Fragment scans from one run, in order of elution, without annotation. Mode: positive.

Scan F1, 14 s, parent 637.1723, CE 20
M/Z        int
---------------------
637.175    1000
433.116    87
433.099    73
393.113    145
392.096    120
391.104    648
391.084    375
373.081    104
269.053    74
147.046    236

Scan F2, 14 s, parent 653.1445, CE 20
M/Z        int
---------------------
653.143    1000
434.784    16
252.981    16
169.044    17
163.038    22
147.047    19
145.032    16
129.062    66
124.043    15
119.048    26

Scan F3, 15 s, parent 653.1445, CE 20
M/Z        int
---------------------
653.144    1000
624.244    21
411.242    26
319.104    24
303.037    54
153.023    32
151.064    57
147.024    21
131.050    23
129.052    33

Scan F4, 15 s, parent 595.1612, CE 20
M/Z        int
---------------------
391.095    155
349.088    239
265.113    110
245.073    96
188.077    93
148.050    222
147.048    1000
147.040    511
127.044    139
109.026    155

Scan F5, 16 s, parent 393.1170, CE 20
M/Z        int
---------------------
273.079    21
148.049    134
147.045    1000
127.040    136
120.055    22
119.051    182

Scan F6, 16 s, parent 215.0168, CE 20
M/Z        int
---------------------
189.131    512
171.114    721
156.090    488
155.092    465
152.965    558
131.082    1000
131.056    512
130.078    954
115.054    582
113.023    884

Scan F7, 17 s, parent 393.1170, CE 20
M/Z        int
---------------------
273.080    28
201.962    34
148.049    122
147.045    1000
127.040    130
119.049    212

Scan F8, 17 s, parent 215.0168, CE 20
M/Z        int
---------------------
202.072    1000
189.134    569
135.082    414
129.064    535
122.108    466
121.061    466
115.060    431
112.009    500
109.102    569
108.097    569

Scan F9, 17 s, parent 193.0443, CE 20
M/Z        int
---------------------
161.135    221
153.022    463
151.042    1000
139.005    304
129.024    417
123.041    215
111.991    217
111.014    254
111.006    659
110.996    193

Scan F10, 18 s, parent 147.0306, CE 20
M/Z        int
---------------------
119.051    1000
119.045    555
102.056    338
100.910    174

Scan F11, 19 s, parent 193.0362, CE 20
M/Z        int
---------------------
154.026    235
153.018    764
153.010    1000
152.035    240
151.042    524
139.004    215
127.043    295
125.058    230
114.954    225
111.008    252

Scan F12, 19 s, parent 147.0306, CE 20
M/Z        int
---------------------
119.050    1000
109.071    568
105.076    307

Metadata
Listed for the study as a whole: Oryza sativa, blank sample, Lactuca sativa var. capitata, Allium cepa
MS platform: Waters Xevo G2 Q-Tof
Sample: organism: Prunus mume; tissue: fruit
Dataset: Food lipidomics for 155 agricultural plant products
